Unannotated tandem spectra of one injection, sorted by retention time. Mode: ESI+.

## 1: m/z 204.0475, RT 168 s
105.0433 21
116.0226 153
123.0548 25
134.0363 22
144.0204 429
162.0329 999
163.0383 67
204.0484 37

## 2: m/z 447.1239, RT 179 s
191.0879 185
283.1575 175
297.0644 999
298.0702 177
301.1675 395
313.2059 210
327.0747 584
331.2175 187
337.0963 214
351.0765 260
371.2138 530
375.0778 171
427.2789 256
445.2876 260

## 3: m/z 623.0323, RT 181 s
289.9307 44
331.9447 93
351.9517 75
393.9641 172
413.9704 124
415.9667 115
455.9827 155
457.9770 64
475.9896 179
477.9850 330
540.0037 906
541.0060 89
558.0153 267
623.0323 999

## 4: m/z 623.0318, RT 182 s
289.9321 51
331.9437 92
351.9515 73
393.9647 195
413.9704 116
415.9681 116
455.9832 162
457.9807 45
475.9903 199
477.9854 326
540.0043 899
541.0074 88
558.0150 268
623.0319 999

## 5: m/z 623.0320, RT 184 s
289.9317 69
331.9441 100
351.9502 85
353.9493 57
393.9634 207
413.9707 133
415.9663 125
455.9830 198
475.9898 221
477.9850 372
540.0036 976
541.0058 104
558.0148 290
623.0319 999

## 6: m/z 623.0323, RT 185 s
289.9333 59
331.9453 106
351.9512 85
393.9645 222
413.9709 123
415.9656 128
455.9828 172
457.9804 57
475.9909 204
477.9850 370
540.0045 986
541.0065 125
558.0153 311
623.0317 999

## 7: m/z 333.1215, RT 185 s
95.0578 39
153.1060 72
171.0582 43
207.0816 999
208.0857 83
213.0720 48
213.1076 39
227.0936 86
228.0960 52
252.1598 48
298.1695 198
315.1097 47
316.1756 42
333.1193 288

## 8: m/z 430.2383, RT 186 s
81.0403 88
115.0108 198
123.0912 142
143.0621 69
159.0440 440
176.0726 97
195.0943 60
216.1059 999
217.1104 218
427.2241 79
427.2758 53
428.2292 54
428.2672 58
430.2362 155

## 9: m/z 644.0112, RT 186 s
121.0013 26
207.0499 29
207.0817 828
208.0854 101
332.1395 25
333.1218 999
334.1265 183
335.1316 65
335.1806 31
337.1523 32
355.1642 38
602.0293 41
603.0167 27
644.0114 105

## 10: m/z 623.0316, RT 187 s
269.9243 42
289.9304 54
331.9439 108
351.9519 63
393.9636 167
413.9705 123
415.9655 123
455.9826 171
475.9898 196
477.9847 313
540.0040 831
541.0037 92
558.0150 302
623.0319 999

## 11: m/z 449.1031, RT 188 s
97.0008 37
121.0755 36
140.0443 49
143.0622 52
253.0615 36
263.0781 41
287.0429 999
288.0465 215
303.0378 69
355.1458 36
361.1595 44
372.2100 49
447.1968 42
447.2352 41

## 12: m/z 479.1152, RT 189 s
93.0416 50
137.0370 52
173.0749 55
301.1668 90
302.0305 72
311.1919 99
317.0548 999
318.0585 163
319.0605 55
329.1994 157
353.2011 59
359.2158 60
409.2675 92
427.2830 60

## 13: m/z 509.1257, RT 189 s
109.0741 61
120.0547 56
169.0785 62
177.0689 51
201.1113 46
281.1388 60
309.1616 54
332.0400 42
347.0669 999
348.0693 205
386.2616 51
506.2265 56
507.2203 91
507.2514 110

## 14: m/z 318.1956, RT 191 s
107.0578 59
155.0612 62
160.0858 54
198.1089 71
211.0947 56
225.1120 63
229.1051 180
254.1769 277
255.1869 104
256.1884 64
282.1733 54
300.1844 999
301.1881 291
318.1969 58

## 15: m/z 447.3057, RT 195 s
81.0386 810
99.0520 946
109.0732 910
227.1272 460
255.1583 316
283.1558 415
285.1721 489
301.1688 978
302.1746 450
303.1824 645
313.2061 388
331.2166 999
411.2832 714
429.2930 730

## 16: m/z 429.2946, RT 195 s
81.0394 245
93.0420 128
99.0517 224
109.0734 460
133.0752 152
159.0973 124
173.0755 177
183.0952 105
191.0890 150
267.1601 119
285.1701 171
355.2206 105
411.2841 221
429.2933 999

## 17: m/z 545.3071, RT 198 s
161.0742 29
165.0747 21
245.1416 23
292.1163 20
295.1781 26
331.1821 25
437.1838 21
485.2502 22
487.3001 89
527.3030 22
531.2633 117
542.2952 26
543.2879 55
545.3081 999

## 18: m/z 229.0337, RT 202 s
127.0293 57
128.0366 251
129.0435 142
131.0243 61
139.0312 156
145.0427 55
155.0300 132
157.0424 835
158.0463 108
173.0383 99
183.0247 159
184.0304 66
185.0394 161
229.0338 999

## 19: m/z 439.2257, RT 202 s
83.0192 28
119.0587 38
137.0314 31
173.0762 32
173.1144 31
183.0926 28
203.0367 40
217.1132 30
259.1539 60
277.1689 33
369.1819 102
437.1678 57
437.2090 148
439.2256 999

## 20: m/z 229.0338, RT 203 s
128.0382 209
129.0453 186
131.0244 132
139.0302 108
145.0434 90
155.0285 171
157.0430 999
158.0477 80
173.0378 140
183.0219 119
184.0336 65
185.0400 226
211.0225 63
229.0343 831

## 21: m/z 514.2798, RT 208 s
125.9962 239
208.0459 274
209.1142 105
211.1301 170
227.1280 102
253.1451 247
293.1762 81
317.2166 103
335.2274 999
336.2314 232
351.2221 164
353.2407 228
460.2468 199
478.2553 118

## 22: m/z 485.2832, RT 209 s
99.0511 86
119.0588 74
147.0577 72
149.0727 75
159.0619 67
159.0921 65
173.0751 97
185.1157 73
191.0858 64
255.1616 118
411.2861 76
482.2651 93
483.2588 148
485.2852 999

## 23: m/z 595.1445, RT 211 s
91.0243 25
119.0234 68
147.0212 999
148.0254 100
287.0431 699
288.0469 106
291.0742 24

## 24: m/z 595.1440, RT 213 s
92.0273 25
119.0234 60
147.0210 999
148.0244 113
287.0425 598
288.0476 112
309.0893 21
570.2385 39
593.3236 34

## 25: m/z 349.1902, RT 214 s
107.0572 111
145.0780 165
159.0585 290
161.0382 312
171.0599 143
185.0766 98
187.0928 89
201.0731 999
202.0768 131
213.0739 154
227.0908 328
265.1444 98
283.1580 108
329.1645 217

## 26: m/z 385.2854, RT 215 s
93.0378 43
107.0570 64
123.0562 58
131.0619 56
139.0153 49
145.0778 69
152.0499 49
169.0854 52
173.0760 53
191.0371 49
199.0850 51
215.1290 43
383.2691 312
385.2859 999

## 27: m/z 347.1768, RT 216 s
145.0785 141
159.0587 369
161.0381 347
169.0816 110
171.0602 112
185.0768 116
187.0921 129
201.0731 999
202.0772 116
213.0728 141
227.0901 238
283.1563 160
329.1647 250
347.1753 109

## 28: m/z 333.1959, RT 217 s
119.0602 115
121.0755 117
133.0768 153
145.0787 120
147.0565 217
147.0926 108
155.0626 118
171.0944 121
185.1135 108
269.1754 138
299.0472 110
314.1637 999
315.1692 279
331.1977 115

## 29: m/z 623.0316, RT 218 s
289.9321 67
331.9434 124
351.9518 83
393.9633 211
413.9706 131
415.9666 134
455.9817 187
457.9796 61
475.9900 208
477.9860 344
540.0039 900
541.0076 110
558.0159 306
623.0309 999

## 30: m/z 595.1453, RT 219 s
119.0223 56
147.0213 999
148.0246 105
193.0547 85
287.0432 427
288.0477 74
554.2430 207
555.2473 48
572.2546 490
573.2551 149
574.2626 55
592.3165 69
593.2720 48
593.3221 91

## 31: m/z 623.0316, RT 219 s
289.9306 66
331.9439 110
351.9509 71
393.9633 195
413.9710 123
415.9665 127
455.9830 185
457.9808 57
475.9890 207
477.9854 343
540.0035 937
541.0068 95
558.0153 292
623.0314 999

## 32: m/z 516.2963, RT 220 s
125.9965 404
159.0930 46
199.1298 55
208.0461 999
209.0505 82
209.1148 45
213.1467 119
227.1267 67
254.1892 68
319.2327 75
337.2425 571
338.2468 140
462.2617 428
463.2651 93

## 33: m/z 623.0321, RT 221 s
289.9303 66
331.9438 106
351.9500 70
393.9638 232
413.9716 143
415.9665 122
455.9822 176
457.9781 53
475.9897 216
477.9853 359
540.0046 912
541.0078 110
558.0154 291
623.0318 999

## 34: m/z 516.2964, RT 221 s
125.9968 489
145.0774 117
147.9803 297
159.0962 100
199.1296 112
201.1456 114
208.0461 999
337.2435 528
338.2484 124
462.2625 392
463.2654 180
480.2718 185
513.2791 171
513.3134 220

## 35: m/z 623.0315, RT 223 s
289.9304 74
331.9436 119
351.9518 100
393.9648 218
413.9710 147
415.9670 118
455.9824 181
457.9792 58
475.9902 186
477.9850 366
540.0045 927
541.0059 94
558.0153 308
623.0316 999

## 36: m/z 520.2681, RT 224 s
135.0564 45
147.0566 68
147.0933 43
147.9810 999
149.9770 71
191.0909 44
393.2348 149
394.2357 57
502.2565 70
517.2800 68
517.3107 71
518.2526 125
518.3311 57
520.2654 279

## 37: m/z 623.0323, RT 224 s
289.9313 67
331.9439 138
351.9523 82
393.9640 191
413.9713 123
415.9673 136
455.9826 185
457.9783 78
475.9893 247
477.9854 351
540.0042 891
541.0049 104
558.0149 321
623.0316 999

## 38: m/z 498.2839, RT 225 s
125.9963 999
127.9954 54
135.0574 58
147.0930 60
159.0952 128
161.1117 59
173.1132 59
319.2335 91
337.2437 128
353.2407 106
355.2537 139
481.2787 63
495.2967 61
496.2823 65

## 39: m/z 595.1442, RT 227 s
107.0567 36
119.0239 95
147.0203 816
148.0250 83
169.0849 35
251.1121 40
287.0428 999
288.0466 177
289.0452 46
349.1908 45
575.3193 35
592.3172 53
593.2806 37
593.3282 113

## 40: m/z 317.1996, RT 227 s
95.0568 224
129.0465 246
133.0791 266
149.0748 207
171.0592 263
185.1138 257
189.0355 999
200.0899 248
201.0377 277
201.0947 224
214.1066 678
215.0553 521
297.0282 244
302.0320 252

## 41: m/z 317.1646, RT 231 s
129.0450 111
143.0631 156
145.0421 104
145.0775 91
147.0575 116
157.0431 105
171.0598 395
189.0715 999
190.0754 103
201.0725 165
215.0898 150
227.1271 101
315.1853 88
317.1628 143

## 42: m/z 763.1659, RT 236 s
119.0225 26
147.0210 516
148.0245 54
169.0045 65
313.0572 55
331.0694 31
477.1127 999
478.1151 274
479.1163 48
763.1675 126

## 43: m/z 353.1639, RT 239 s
119.0586 50
131.0639 55
133.0761 47
145.0793 71
147.0959 57
152.0909 52
159.0935 88
173.1135 93
199.1323 71
201.1116 50
211.1312 47
241.1835 68
287.1874 91
353.1640 999

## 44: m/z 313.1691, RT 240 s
131.0612 77
143.0617 46
145.0412 71
157.0779 95
159.0588 999
160.0620 105
171.0958 43
185.0765 171
197.0779 65
211.0943 118
237.1132 41
252.1366 126
267.1591 64
313.1696 312

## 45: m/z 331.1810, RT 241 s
145.0419 113
157.0427 63
157.0792 66
159.0585 72
161.0744 59
171.0597 182
188.0644 86
203.0888 999
204.0925 122
215.0893 138
227.1271 62
229.1064 80
267.1612 60
331.1803 219

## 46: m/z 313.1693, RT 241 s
107.0577 60
119.0598 64
131.0616 223
145.0417 119
145.0800 58
157.0802 124
159.0590 999
160.0636 89
185.0775 228
197.0762 91
211.0921 133
252.1380 219
267.1600 120
313.1701 368

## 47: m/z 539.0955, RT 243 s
152.9953 28
241.0359 11
270.0415 13
377.0615 12
387.0797 56
388.0801 21
389.0949 74
403.0406 11
413.0597 34
414.0605 13
415.0718 12
421.0513 15
521.0893 53
539.0957 999

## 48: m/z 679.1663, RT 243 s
119.0226 76
147.0212 999
148.0250 102
287.0429 206
288.0478 24

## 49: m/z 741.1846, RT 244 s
119.0223 43
147.0211 999
148.0245 116
165.0338 43
287.0427 258
288.0459 48

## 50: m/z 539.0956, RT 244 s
135.0890 15
147.0202 26
152.9986 17
270.0398 23
377.0563 21
387.0799 65
388.0859 14
389.0956 35
413.0620 39
421.0514 30
521.0925 38
522.0888 24
537.2844 23
539.0948 999

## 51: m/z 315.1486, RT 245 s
123.0912 85
149.0732 242
157.0419 88
171.0603 82
175.0904 104
187.0562 999
188.0594 94
197.1147 126
199.0563 144
211.1304 104
213.0737 242
227.1273 77
253.1816 121
271.1914 96

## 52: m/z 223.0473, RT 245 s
91.0250 147
93.0374 83
95.0202 95
119.0606 101
136.9869 85
151.0011 167
190.9825 450
191.9804 101
207.0141 686
208.0169 139
208.9956 999
209.9928 128
210.9938 130

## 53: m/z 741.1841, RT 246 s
119.0235 61
147.0213 999
148.0241 118
165.0327 43
287.0435 251
288.0458 47

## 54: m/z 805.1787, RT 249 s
119.0235 60
147.0212 947
148.0244 147
169.0059 135
229.0313 50
308.0185 40
313.0568 56
355.0698 98
437.1213 48
459.1007 129
519.1249 999
520.1273 283
521.1282 65
805.1771 260

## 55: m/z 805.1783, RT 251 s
119.0245 24
147.0212 677
148.0245 59
169.0043 54
229.0318 32
313.0587 36
355.0714 42
373.0826 58
437.1198 24
459.1000 56
519.1242 999
520.1271 299
521.1288 66
805.1759 161

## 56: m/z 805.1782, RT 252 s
119.0233 23
147.0210 518
148.0247 49
169.0058 59
229.0318 23
313.0586 25
355.0714 41
373.0813 44
459.0977 31
519.1242 999
520.1279 306
521.1280 59
805.1769 126

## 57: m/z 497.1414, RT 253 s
91.0255 32
109.0732 33
119.0233 65
133.0742 31
147.0210 999
148.0247 137
159.0937 47
169.0806 51
173.1118 36
255.1605 32
481.2877 40
494.3220 44
495.2202 37
495.3052 131

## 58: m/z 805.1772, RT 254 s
119.0231 28
147.0211 433
148.0256 33
169.0061 52
313.0558 20
355.0683 27
373.0804 52
459.0978 30
519.1233 999
520.1278 291
521.1328 66
805.1760 134

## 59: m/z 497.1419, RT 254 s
107.0576 110
119.0603 82
133.0749 113
135.0551 66
147.0211 999
148.0251 113
157.0776 108
173.1142 115
183.0960 87
211.1316 71
453.2957 80
494.3195 145
495.2480 81
495.3029 109

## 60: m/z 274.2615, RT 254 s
70.0321 10
88.0447 103
106.0585 67
133.0773 12
138.0347 9
147.0901 11
212.2193 21
230.2327 17
256.2493 171
257.2543 26
274.2612 999

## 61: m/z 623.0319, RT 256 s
289.9314 61
331.9453 81
351.9520 71
393.9638 169
413.9713 123
415.9667 119
455.9836 161
457.9796 57
475.9915 175
477.9858 348
540.0038 863
541.0065 92
558.0146 283
623.0317 999

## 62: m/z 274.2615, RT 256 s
70.0314 37
88.0462 55
102.0635 47
106.0585 54
147.0932 17
159.0679 11
189.0701 16
202.0873 10
230.2298 27
231.1245 11
256.2504 211
257.2533 36
261.0361 18
274.2611 999

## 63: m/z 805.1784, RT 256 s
147.0219 283
169.0032 25
184.0529 28
295.0495 26
355.0728 48
373.0802 38
374.0861 26
459.0975 30
497.3269 25
519.1236 999
520.1249 247
521.1312 47
803.4357 25
805.1844 113

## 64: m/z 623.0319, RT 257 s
269.9244 49
289.9312 75
331.9434 128
351.9519 67
393.9641 211
413.9712 127
415.9654 114
455.9825 198
475.9892 194
477.9865 328
540.0041 875
541.0046 93
558.0146 285
623.0316 999

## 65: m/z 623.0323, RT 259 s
289.9307 69
331.9443 131
351.9532 83
393.9641 207
413.9723 123
415.9674 127
455.9833 176
457.9769 60
475.9895 204
477.9856 332
540.0041 867
541.0073 88
558.0146 277
623.0317 999

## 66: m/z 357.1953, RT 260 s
95.0570 59
133.0756 82
155.0623 93
159.0938 47
171.0948 37
173.1109 27
183.0976 37
197.1144 60
211.1297 88
213.1500 28
253.1822 176
299.1869 48
344.0439 51
357.1951 999

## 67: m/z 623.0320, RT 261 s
331.9450 104
351.9517 58
393.9633 178
413.9704 109
415.9668 117
455.9834 163
457.9792 57
475.9898 196
477.9857 331
478.9825 48
540.0031 835
541.0078 93
558.0155 296
623.0317 999

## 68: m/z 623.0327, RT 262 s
289.9321 63
331.9437 117
351.9514 85
393.9637 220
413.9708 119
415.9662 113
455.9826 172
457.9780 63
475.9887 183
477.9858 320
540.0045 866
541.0074 112
558.0153 302
623.0319 999

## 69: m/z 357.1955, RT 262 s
95.0565 47
107.0582 39
133.0759 36
135.0937 28
155.0612 71
159.0947 39
171.0956 38
173.1147 36
197.1141 30
211.1305 53
253.1834 155
254.1847 47
299.1888 72
357.1954 999

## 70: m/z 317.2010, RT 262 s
95.0571 72
105.0420 78
109.0741 68
119.0584 60
121.0749 143
131.0595 63
145.0787 79
147.0946 96
149.0736 999
150.0778 109
163.0899 143
197.1146 59
253.1810 108
271.1933 81

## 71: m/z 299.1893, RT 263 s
121.0753 39
130.0533 36
131.0606 79
145.0780 999
146.0819 113
147.0925 49
159.0955 33
169.0800 78
171.0960 45
185.1125 36
197.1142 89
211.1309 34
284.1652 73
299.1892 356

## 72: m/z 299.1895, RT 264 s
121.0754 35
130.0529 42
131.0603 76
145.0782 999
146.0816 106
147.0932 57
159.0945 31
169.0809 64
171.0971 57
183.0967 36
185.1138 31
197.1145 95
284.1650 78
299.1895 319

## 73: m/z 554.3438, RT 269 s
104.0789 208
105.0810 23
124.9759 31
184.0544 999
185.0581 97
258.0966 36
312.1098 48
406.1918 48
424.2030 317
425.2093 61
520.3397 78
521.3408 22
536.3323 38
554.3433 56

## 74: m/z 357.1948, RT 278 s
91.0245 57
95.0534 42
131.0599 55
133.0756 51
147.0957 63
175.1312 47
201.1084 42
217.0640 58
357.1935 999

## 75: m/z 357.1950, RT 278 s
81.0387 57
93.0408 56
95.0573 102
109.0766 67
119.0595 122
121.0747 99
135.0940 109
145.0775 63
147.0937 87
159.0944 80
161.1117 54
173.1099 65
195.1189 71
357.1949 999

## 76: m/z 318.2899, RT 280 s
93.0414 141
109.0741 107
131.0617 114
147.0947 171
199.1299 115
252.2557 200
254.2705 104
255.1941 129
264.2550 326
270.2673 253
282.2668 999
283.2693 191
300.2776 312
318.2893 267

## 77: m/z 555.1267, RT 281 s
152.9965 36
271.0501 21
284.0569 27
403.1116 124
404.1151 36
538.0886 24
553.1112 999
555.1248 165

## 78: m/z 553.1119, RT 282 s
152.9962 16
255.0524 10
271.0471 12
284.0555 41
286.0375 14
299.0445 19
403.1112 76
404.1150 19
429.0880 9
509.3254 8
521.0847 10
538.0889 30
539.0910 8
553.1114 999

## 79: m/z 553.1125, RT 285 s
95.0553 34
136.0397 24
184.0534 46
203.1253 24
207.0783 21
403.1077 23
510.3228 28
538.0929 42
539.0850 24
550.4065 26
551.2767 24
551.3585 52
551.4190 32
553.1116 999

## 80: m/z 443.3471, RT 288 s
95.0564 280
109.0742 255
133.0767 363
147.0943 313
157.0792 284
159.0956 317
175.0916 462
191.0881 365
285.1729 404
287.1890 421
381.3077 383
399.3193 999
400.3224 266
443.3459 467

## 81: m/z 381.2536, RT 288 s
97.0347 41
107.0586 50
321.1692 222
322.1717 54
339.1848 97
381.2543 999

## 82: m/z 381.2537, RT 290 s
149.1093 49
159.0924 59
175.0987 60
177.1468 56
209.0275 53
321.1776 200
339.1856 88
340.1861 49
379.2538 60
381.2527 999

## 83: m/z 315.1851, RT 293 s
131.0609 51
145.0419 69
147.0571 84
157.0432 75
171.0599 162
173.0757 37
187.0926 999
188.0958 132
199.0933 172
209.1149 70
213.1100 180
227.1275 75
269.1765 43
315.1843 126

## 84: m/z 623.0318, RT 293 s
289.9315 45
331.9447 90
351.9525 73
393.9638 170
413.9719 118
415.9673 114
455.9837 149
457.9801 52
475.9903 189
477.9848 310
540.0040 810
541.0074 78
558.0145 278
623.0323 999

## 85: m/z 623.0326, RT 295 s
289.9318 52
331.9449 92
351.9510 58
393.9650 176
413.9706 113
415.9672 102
455.9828 152
457.9790 48
475.9901 152
477.9852 269
540.0040 782
541.0065 88
558.0147 252
623.0314 999

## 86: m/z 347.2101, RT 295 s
95.0560 64
105.0422 54
107.0598 46
143.0623 52
184.0544 66
251.1675 45
331.1387 56
345.2373 49
347.2093 999

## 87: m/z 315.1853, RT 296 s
131.0608 66
145.0418 91
147.0581 78
157.0428 82
171.0602 166
173.0751 41
187.0927 999
188.0963 129
199.0939 157
209.1155 58
213.1100 170
227.1276 75
269.1765 39
315.1857 103

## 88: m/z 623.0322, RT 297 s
289.9324 47
331.9438 93
351.9507 76
393.9636 190
413.9698 119
415.9655 110
455.9834 135
457.9808 60
475.9905 173
477.9855 319
540.0049 837
541.0063 81
558.0148 278
623.0314 999

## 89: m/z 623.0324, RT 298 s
289.9305 46
331.9441 86
351.9527 77
393.9645 189
413.9711 122
415.9669 118
455.9832 164
457.9807 48
475.9885 160
477.9857 313
540.0043 837
541.0075 93
558.0148 279
623.0309 999

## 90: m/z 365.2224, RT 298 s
81.0407 63
123.0915 60
149.0736 68
163.0877 111
165.0670 50
183.0963 52
191.0868 42
195.0815 74
219.1168 54
221.0986 999
222.1014 78
236.1220 52
365.2193 180

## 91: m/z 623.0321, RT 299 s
289.9323 63
331.9441 137
351.9512 90
393.9631 208
413.9706 139
415.9665 142
455.9828 180
457.9786 67
475.9900 206
477.9847 308
540.0044 878
541.0079 101
558.0140 296
623.0320 999

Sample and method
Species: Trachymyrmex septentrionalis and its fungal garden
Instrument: impact HD
Latitude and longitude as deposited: 34.70 N, 78.62 W
Chamber: top
Extract: dichloromethane:methanol 2:1
Material: fungus garden
Title: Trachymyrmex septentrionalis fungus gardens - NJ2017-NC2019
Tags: Trachymyrmex septentrionalis, Fungus garden, Fungus-growing ants
